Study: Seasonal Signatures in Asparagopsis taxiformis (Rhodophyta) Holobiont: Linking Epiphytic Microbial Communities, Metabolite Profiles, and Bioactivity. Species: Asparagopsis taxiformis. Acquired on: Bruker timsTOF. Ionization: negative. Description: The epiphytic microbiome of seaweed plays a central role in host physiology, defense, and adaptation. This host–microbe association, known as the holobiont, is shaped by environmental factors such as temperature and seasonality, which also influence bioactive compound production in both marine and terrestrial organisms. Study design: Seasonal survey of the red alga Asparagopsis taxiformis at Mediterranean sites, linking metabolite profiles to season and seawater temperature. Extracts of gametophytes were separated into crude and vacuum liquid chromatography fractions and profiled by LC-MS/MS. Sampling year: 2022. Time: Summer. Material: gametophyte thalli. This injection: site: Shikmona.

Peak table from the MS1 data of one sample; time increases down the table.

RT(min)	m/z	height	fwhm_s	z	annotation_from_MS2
10.51	831.675	8.1e3	100	1
10.51	564.464	5.3e3	8	-
10.51	664.490	4.2e3	114	-
10.54	329.289	1.0e5	40	1
10.54	645.477	4.4e4	8	1
10.54	443.846	2.0e4	13	2
10.54	668.319	1.0e4	11	1
10.54	619.422	9.6e3	9	1
10.54	682.334	6.1e3	11	1
10.54	759.511	5.8e3	55	-
10.54	837.572	4.9e3	19	1
10.54	761.543	4.9e3	17	1
10.54	661.472	4.2e3	8	-
10.57	671.493	2.7e4	9	-
10.57	673.497	4.1e3	9	-
10.60	422.840	9.8e4	8	2
10.60	846.686	1.4e4	8	1
10.60	580.360	1.2e4	114	1
10.60	723.455	4.7e3	115	-
10.60	873.576	4.6e3	11	-
10.63	885.558	1.5e4	8	1
10.63	871.543	1.0e4	8	1
10.63	734.310	4.4e3	13	-
10.63	182.989	4.3e3	207	-
10.63	328.287	3.7e3	11	-
10.67	449.295	6.0e4	116	1
10.67	112.986	2.4e4	70	-
10.67	326.271	9.2e3	11	1
10.67	743.532	6.1e3	13	1
10.70	689.581	9.9e4	106	1
10.70	769.547	3.8e4	13	1
10.70	659.493	3.2e4	9	1
10.70	465.859	3.0e4	8	2
10.70	435.849	1.9e4	9	2
10.70	620.484	7.4e3	93	1
10.70	849.576	6.4e3	9	-
10.70	366.166	5.0e3	80	-
10.70	403.325	3.9e3	106	-
10.73	617.483	1.0e5	94	-
10.73	747.519	9.5e4	9	1	PG 34:1, C40H77O10P [M-H]-
10.73	721.503	6.0e4	9	1
10.73	729.626	7.8e3	55	-
10.73	864.522	5.5e3	38	1
10.73	850.507	4.8e3	68	-
10.73	732.295	4.7e3	8	-
10.73	450.854	4.0e3	11	2
10.76	702.597	2.6e5	51	1
10.76	773.535	4.7e4	9	1	PG 36:2, C42H79O10P [M-H]-
10.76	654.303	3.9e4	9	1
10.76	475.386	3.8e4	73	-
10.76	535.408	3.2e4	59	1
10.76	786.673	1.9e4	76	-
10.76	444.853	1.3e4	8	2
10.76	162.983	1.3e4	8	-
10.76	935.410	8.2e3	9	1
10.76	705.594	7.9e3	52	-
10.76	909.393	7.6e3	9	1
10.76	861.576	6.3e3	11	1
10.76	804.501	4.9e3	38	1
10.76	553.362	4.4e3	62	-
10.76	534.302	4.2e3	8	-
10.76	548.425	4.0e3	99	-
10.79	594.377	1.2e4	60	-
10.79	713.438	7.3e3	8	-
10.79	821.647	4.5e3	42	1
10.82	718.315	8.4e5	15	1
10.82	704.300	3.8e5	17	1
10.82	312.291	1.9e5	15	1
10.82	677.550	1.8e5	51	1
10.82	641.574	1.0e5	56	1
10.82	509.362	9.7e4	75	1
10.82	694.271	8.2e4	13	1
10.82	336.328	6.7e4	8	1
10.82	305.198	6.5e4	88	1
10.82	423.028	4.0e4	15	1
10.82	1175.777	2.4e4	15	1
10.82	396.349	2.0e4	8	1
10.82	802.524	1.5e4	6	1
10.82	598.276	1.1e4	15	1
10.82	409.012	8.6e3	17	-
10.82	678.452	5.2e3	53	1
10.82	840.478	4.3e3	40	-
10.82	578.270	4.1e3	19	-
10.82	963.446	3.5e3	23	1
10.82	638.288	3.5e3	13	-
10.86	635.453	1.7e5	8	1
10.86	621.438	1.3e5	8	1
10.86	611.409	3.9e4	8	1
10.86	239.078	3.7e4	86	1
10.86	551.363	1.8e4	61	1
10.86	365.164	1.5e4	155	-
10.86	552.464	1.3e4	11	1
10.86	429.848	8.6e3	11	2
10.86	575.432	6.7e3	8	-
10.86	549.384	5.2e3	111	-
10.89	473.386	3.3e5	68	1
10.89	533.407	2.4e5	59	1
10.89	533.353	5.0e4	62	1
10.89	653.459	1.3e4	66	1
10.89	417.341	7.8e3	75	1
10.89	595.376	6.6e3	57	1
10.89	737.470	5.1e3	51	-
10.89	527.448	4.3e3	35	1
10.89	977.462	4.2e3	19	1
10.89	501.417	4.0e3	64	1
10.89	718.596	3.7e3	34	1
10.92	701.594	4.9e5	54	-
10.92	704.598	3.0e4	52	-
10.92	785.670	2.9e4	73	-
10.92	593.374	2.6e4	61	-
10.92	619.484	2.3e4	96	-
10.92	484.306	2.3e4	8	1
10.92	587.340	1.7e4	72	1
10.92	457.861	1.4e4	16	2
10.92	787.558	1.0e4	15	1
10.92	791.544	9.7e3	25	1
10.92	685.509	8.0e3	8	1
10.92	611.330	6.9e3	62	1
10.92	849.576	6.5e3	9	1
10.92	875.592	6.3e3	8	1
10.92	172.843	5.9e3	71	-
10.92	867.528	4.3e3	8	-
10.92	561.438	3.9e3	60	1
10.92	538.798	3.7e3	11	-
10.95	815.589	3.5e4	20	1
10.95	801.573	2.5e4	24	1
10.95	735.520	1.2e4	13	1
10.95	476.387	1.0e4	66	1
10.95	787.673	8.8e3	73	-
10.95	881.543	7.4e3	8	1
10.95	472.867	5.7e3	11	-
10.95	873.505	3.8e3	19	1
10.98	662.328	9.9e3	9	1
10.98	648.312	9.9e3	9	1
10.98	761.533	9.1e3	9	1
10.98	677.450	7.7e3	55	-
10.98	668.319	6.7e3	11	-
10.98	682.335	5.1e3	11	-
10.98	761.577	4.0e3	71	-
10.98	221.067	4.0e3	82	-
11.01	915.599	1.9e5	7	1
11.01	961.604	3.6e4	7	1
11.01	951.575	2.7e4	7	1
11.01	913.584	1.3e4	7	1
11.01	715.610	1.2e4	85	-
11.01	161.101	8.0e3	54	-
11.01	831.525	6.7e3	13	1
11.01	1033.535	6.4e3	5	-
11.01	817.511	4.7e3	12	1
11.01	730.628	4.5e3	55	-
11.01	493.390	4.3e3	9	-
11.01	755.496	4.1e3	7	-
11.04	311.296	6.3e4	9	-
11.04	100.934	3.1e4	71	-
11.04	118.927	3.0e4	45	1
11.04	380.715	1.7e4	47	-
11.04	187.877	5.3e3	37	-
11.07	687.579	4.9e5	106	1
11.07	114.934	5.0e4	44	-
11.07	673.509	1.6e4	8	1
11.07	547.422	9.0e3	105	-
11.07	158.939	8.8e3	41	1
11.07	726.626	7.2e3	27	1
11.07	288.779	4.6e3	40	-
11.07	689.506	4.5e3	9	-
11.07	442.856	4.0e3	14	2
11.07	760.513	3.8e3	52	-
11.10	116.929	1.1e6	42	-
11.10	126.905	2.7e5	351	-
11.10	117.929	1.2e5	42	-
11.10	529.463	4.0e4	27	1
11.10	337.312	2.6e4	8	1
11.10	680.621	9.6e3	31	1
11.10	100.926	7.4e3	45	-
11.10	781.511	7.2e3	10	1
11.10	767.494	5.9e3	8	1
11.10	740.641	5.8e3	25	1
11.10	114.949	4.0e3	42	-
11.12	716.607	9.4e3	63	1
11.12	691.581	7.5e3	92	1
11.12	101.934	4.2e3	64	-
11.12	411.385	4.0e3	13	-
11.12	798.556	3.8e3	23	-
11.15	436.856	5.7e4	9	2
11.15	353.343	4.2e4	11	1
11.15	623.453	2.2e4	9	1
11.15	434.309	2.1e4	8	1
11.15	874.717	6.8e3	9	1
11.15	115.921	6.0e3	65	-
11.15	564.345	4.4e3	6	-
11.18	364.323	6.1e3	6	-
11.20	592.434	3.7e3	15	1
11.22	130.944	1.5e4	43	-
11.22	749.535	6.6e3	8	1
11.27	282.281	2.8e4	9	1
11.27	460.344	8.1e3	6	1
11.27	672.274	6.8e3	9	1
11.27	594.474	5.9e3	10	1
11.29	700.324	9.2e4	10	1
11.29	676.279	1.1e4	9	1
11.29	516.288	8.7e3	10	1
11.29	476.276	3.9e3	10	-
11.31	686.309	1.9e5	10	1
11.31	640.303	6.2e3	10	1
11.33	680.376	4.0e3	16	1
11.40	566.479	7.7e3	10	1
11.50	196.902	8.5e3	72	-
11.50	997.610	6.6e3	9	1
11.57	236.916	1.2e4	22	-
11.60	198.898	1.2e4	37	-
11.60	238.912	8.6e3	23	-
11.67	118.925	4.4e4	14	-
11.67	200.893	3.8e4	14	-
11.67	119.924	5.5e3	13	-
11.67	318.885	4.8e3	14	-
11.69	122.970	2.2e4	12	-
11.69	278.871	1.2e4	18	-
11.69	416.815	5.0e3	18	1
11.69	511.183	3.7e3	14	-
11.71	216.854	1.3e4	46	-
11.71	178.945	5.8e3	18	-
11.71	360.840	3.6e3	13	-
11.73	276.875	4.6e4	20	-
11.73	201.893	6.3e3	15	-
11.73	180.941	4.6e3	17	-
11.75	136.892	3.9e4	19	-
11.75	132.900	6.2e3	19	-
11.77	134.895	1.1e5	19	-
11.77	135.895	1.3e4	20	-
11.77	277.875	9.3e3	20	-
11.77	137.892	4.1e3	23	-
11.79	256.847	4.8e3	17	-
11.81	226.831	1.4e4	32	-
11.84	354.853	4.1e3	27	-
11.86	352.860	4.7e3	21	-
11.86	274.880	4.4e3	21	-
11.91	246.899	4.6e3	16	-
11.97	286.891	3.8e3	25	-
12.04	240.871	3.8e3	17	-
12.06	156.921	3.7e3	57	-
12.12	195.906	8.1e3	74	-
12.16	176.895	5.9e3	62	-
12.17	390.832	4.4e3	38	-
12.19	506.833	7.8e3	28	-
12.19	456.804	4.9e3	34	-
12.19	350.840	4.9e3	40	-
12.19	546.826	4.3e3	24	-
12.19	347.887	3.9e3	25	-
12.21	400.868	2.3e4	30	-
12.21	440.861	1.1e4	28	-
12.21	612.797	5.5e3	22	-
12.21	138.911	5.5e3	60	-
12.22	194.906	4.7e4	74	-
12.22	334.897	2.3e4	36	-
12.22	294.904	1.5e4	41	-
12.22	312.915	9.9e3	42	-
12.22	244.875	9.2e3	47	-
12.24	188.940	2.4e4	52	-
12.24	284.868	4.8e3	46	-
12.26	206.950	1.3e4	51	-
12.28	178.903	5.6e3	52	-
12.29	272.884	6.0e3	79	-
12.29	144.976	5.8e3	45	-
12.33	228.932	1.6e4	49	-
12.43	100.986	6.1e3	45	-
13.49	141.017	4.6e3	117	-
13.64	400.869	7.5e3	33	-
13.64	222.915	3.9e3	60	-
13.68	144.965	4.4e3	11	-
13.70	299.045	4.0e3	13	-
13.72	261.060	8.6e3	10	-
13.72	221.067	5.3e3	12	-
13.72	301.052	4.4e3	11	-
13.74	239.078	3.8e4	11	1
13.74	221.155	9.3e3	6	-
13.76	293.176	4.5e4	7	1
13.76	236.106	1.4e4	7	1
13.76	220.147	5.5e3	6	-
13.76	315.158	3.6e3	7	-
13.87	244.875	6.5e3	46	-
13.92	178.903	5.2e3	48	-
13.92	277.184	4.3e3	7	-
13.92	156.921	4.1e3	44	-
13.94	235.122	9.4e3	5	-
13.94	221.155	7.8e3	5	-
13.94	292.193	4.4e3	4	-
14.15	339.200	4.0e3	8	-
14.22	473.282	3.6e3	4	-
14.30	199.170	4.2e3	6	-
14.33	365.164	1.0e4	31	1
14.38	408.268	8.4e3	38	-
14.38	474.388	4.4e3	32	-
14.38	702.597	4.3e3	34	-
14.40	306.200	6.3e3	35	-
14.43	389.309	1.5e4	35	-
14.43	329.288	1.4e4	36	1
14.43	473.385	1.1e4	32	-
14.45	305.198	2.6e4	36	-
14.45	533.406	6.4e3	32	1
14.47	407.266	2.6e4	37	-
14.47	677.550	7.7e3	27	-
14.47	701.594	7.3e3	32	-
14.47	687.579	4.0e3	23	1
14.48	467.287	5.8e3	37	-
14.48	100.934	3.8e3	35	-
14.52	443.242	1.1e4	28	1
14.52	390.312	4.5e3	34	-
14.52	679.548	3.7e3	28	-
14.53	641.573	4.6e3	33	1
14.53	678.552	4.0e3	27	-
14.55	690.283	8.6e3	31	-
14.57	509.362	6.2e3	27	1
14.64	205.160	4.7e4	7	1
14.64	136.892	5.0e3	51	-
14.66	134.895	1.4e4	51	-
14.73	227.202	1.9e4	6	1
